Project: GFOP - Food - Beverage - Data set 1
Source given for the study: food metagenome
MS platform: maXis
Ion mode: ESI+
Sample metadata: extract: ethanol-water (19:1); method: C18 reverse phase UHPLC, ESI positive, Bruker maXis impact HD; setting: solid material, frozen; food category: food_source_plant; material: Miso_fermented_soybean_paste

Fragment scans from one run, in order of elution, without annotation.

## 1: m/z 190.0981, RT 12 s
- 95.0617 / 100
- 96.0462 / 27
- 84.0822 / 17
- 68.0519 / 11
- 190.0968 / 6
- 110.0733 / 6
- 128.0197 / 5
- 185.0300 / 5

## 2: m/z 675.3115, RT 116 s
- 231.1124 / 100
- 158.0968 / 31
- 214.0863 / 23
- 232.1156 / 20
- 188.0715 / 8
- 159.1019 / 4
- 215.0884 / 4

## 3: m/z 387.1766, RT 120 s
- 230.1387 / 100
- 355.1858 / 47
- 212.1283 / 32
- 307.1646 / 17
- 192.0659 / 11
- 116.0718 / 9
- 242.1029 / 9
- 373.1961 / 6
- 248.1480 / 6
- 197.1279 / 6
- 164.1078 / 6
- 128.1066 / 5
- 243.1333 / 4
- 194.1171 / 4
- 229.1536 / 4
- 184.0987 / 4
- 170.1178 / 4
- 168.1006 / 3

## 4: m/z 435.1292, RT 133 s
- 269.0815 / 100
- 239.0698 / 69
- 241.0850 / 51
- 223.0750 / 37
- 293.0815 / 34
- 353.1030 / 29
- 107.0495 / 27
- 270.0834 / 24
- 265.0853 / 20
- 323.0948 / 20
- 297.0746 / 18
- 267.0647 / 17
- 321.0790 / 16
- 251.0695 / 13
- 335.0909 / 11
- 257.0804 / 11
- 240.0706 / 10
- 389.1211 / 9

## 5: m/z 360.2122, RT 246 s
- 201.1238 / 100
- 86.0984 / 22
- 156.1035 / 21
- 141.1014 / 18
- 327.0975 / 11
- 299.1037 / 10
- 184.0970 / 8
- 183.1116 / 7
- 202.1274 / 6
- 213.0683 / 6
- 281.0923 / 5
- 132.1013 / 5
- 88.0389 / 4
- 138.0916 / 4
- 309.0810 / 4
- 245.1838 / 4
- 166.0856 / 3
- 251.0795 / 3

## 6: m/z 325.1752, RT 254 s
- 182.1170 / 100
- 114.0562 / 48
- 209.1283 / 21
- 323.1967 / 16
- 126.0550 / 15
- 183.1197 / 12
- 140.1055 / 7
- 265.0986 / 6
- 211.0881 / 6
- 311.1015 / 5
- 116.0678 / 5
- 164.0723 / 5
- 163.1208 / 4
- 140.0724 / 4
- 293.0909 / 4
- 115.0604 / 4
- 122.0599 / 4
- 216.0991 / 4

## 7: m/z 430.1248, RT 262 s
- 279.0764 / 100
- 269.0912 / 68
- 297.0873 / 50
- 251.0829 / 48
- 315.0995 / 30
- 223.0856 / 19
- 227.0829 / 16
- 252.0800 / 14
- 195.0540 / 13
- 166.0490 / 13
- 159.0909 / 13
- 412.1122 / 12
- 298.0905 / 11
- 183.0557 / 10
- 280.0776 / 10
- 296.1094 / 9
- 255.0758 / 9
- 430.1237 / 9

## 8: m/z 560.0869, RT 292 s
- 271.0598 / 100
- 363.0376 / 28
- 293.0416 / 26
- 345.0278 / 17
- 272.0625 / 14
- 327.0169 / 8
- 364.0396 / 5
- 309.0056 / 4
- 346.0317 / 3

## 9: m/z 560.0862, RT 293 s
- 271.0599 / 100
- 293.0421 / 41
- 363.0374 / 35
- 345.0277 / 24
- 272.0613 / 15
- 327.0127 / 7
- 364.0391 / 7
- 274.1075 / 5
- 415.2602 / 4
- 273.0673 / 4
- 309.0125 / 4
- 346.0306 / 4

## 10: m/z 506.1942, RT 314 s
- 299.1020 / 100
- 327.0965 / 82
- 474.1671 / 72
- 309.0876 / 43
- 281.0896 / 34
- 475.1729 / 19
- 328.1013 / 16
- 428.1610 / 15
- 255.0705 / 14
- 251.0842 / 14
- 213.0653 / 12
- 310.0836 / 10
- 300.1075 / 9
- 492.7290 / 8
- 263.0812 / 7
- 305.0167 / 7
- 237.0683 / 6
- 120.0789 / 6

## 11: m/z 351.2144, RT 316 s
- 351.2118 / 100
- 207.1372 / 15
- 333.2003 / 13
- 245.1552 / 7
- 334.2360 / 6
- 307.1400 / 5
- 208.1372 / 5

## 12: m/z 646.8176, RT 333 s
- 169.0497 / 100
- 109.0294 / 86
- 141.0186 / 46
- 127.0387 / 26
- 331.1014 / 23
- 421.3475 / 19
- 439.3572 / 19
- 457.3657 / 16
- 170.0531 / 8
- 211.0590 / 8
- 110.0322 / 8
- 139.0377 / 7
- 422.3499 / 7
- 271.0815 / 6
- 159.0280 / 6
- 440.3635 / 6
- 332.1067 / 6
- 203.1775 / 6

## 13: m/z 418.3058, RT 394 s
- 110.0724 / 100
- 156.0764 / 90
- 418.3076 / 17
- 361.2337 / 7
- 157.0815 / 6

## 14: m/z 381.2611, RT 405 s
- 379.2452 / 100
- 381.2598 / 80
- 379.3278 / 12
- 363.2504 / 9

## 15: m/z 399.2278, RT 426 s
- 363.2491 / 100
- 364.2575 / 19
- 399.2285 / 16
- 293.2124 / 5

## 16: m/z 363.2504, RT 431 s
- 363.2509 / 100
- 361.2350 / 21

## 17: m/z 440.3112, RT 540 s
- 438.5031 / 100
- 440.3115 / 35

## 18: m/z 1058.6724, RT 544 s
- 1058.6713 / 100
- 1037.6943 / 1

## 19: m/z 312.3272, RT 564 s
- 312.3263 / 100
- 88.0757 / 13

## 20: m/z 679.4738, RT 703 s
- 467.3093 / 100
- 583.8989 / 80
- 409.2634 / 78
- 554.3671 / 74
- 583.3904 / 70
- 677.7084 / 63
- 380.7472 / 62
- 677.4542 / 62
- 447.2925 / 53
- 612.4037 / 53
- 677.9516 / 53
- 496.3300 / 52
- 438.2880 / 51
- 468.3165 / 51
- 389.2508 / 50
- 176.0659 / 49
- 409.7732 / 48
- 612.9109 / 45

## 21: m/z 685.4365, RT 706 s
- 685.4368 / 100
- 683.4357 / 3

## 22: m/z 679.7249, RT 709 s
- 607.3889 / 100
- 663.4557 / 92
- 551.3278 / 86
- 495.2659 / 81
- 608.3987 / 64
- 496.2731 / 62
- 677.9646 / 60
- 552.3322 / 54
- 438.2912 / 44
- 677.4604 / 41
- 641.9299 / 35
- 525.3471 / 35
- 447.2952 / 31
- 677.7066 / 31
- 496.3255 / 31
- 409.2693 / 30
- 664.4608 / 28
- 678.2028 / 28

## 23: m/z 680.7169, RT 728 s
- 680.7129 / 100
- 467.3058 / 14
- 438.2910 / 11
- 583.3971 / 7
- 371.2345 / 7
- 677.9524 / 7
- 467.8203 / 7
- 313.1983 / 7
- 435.2833 / 6
- 377.2418 / 6
- 496.3280 / 6
- 186.1222 / 6
- 505.3351 / 6
- 525.3527 / 6
- 380.2480 / 6
- 554.8802 / 6
- 563.3798 / 6
- 554.3754 / 6

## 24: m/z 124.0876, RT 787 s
- 124.0873 / 100
- 83.0626 / 18
- 107.0626 / 6
- 122.0996 / 5
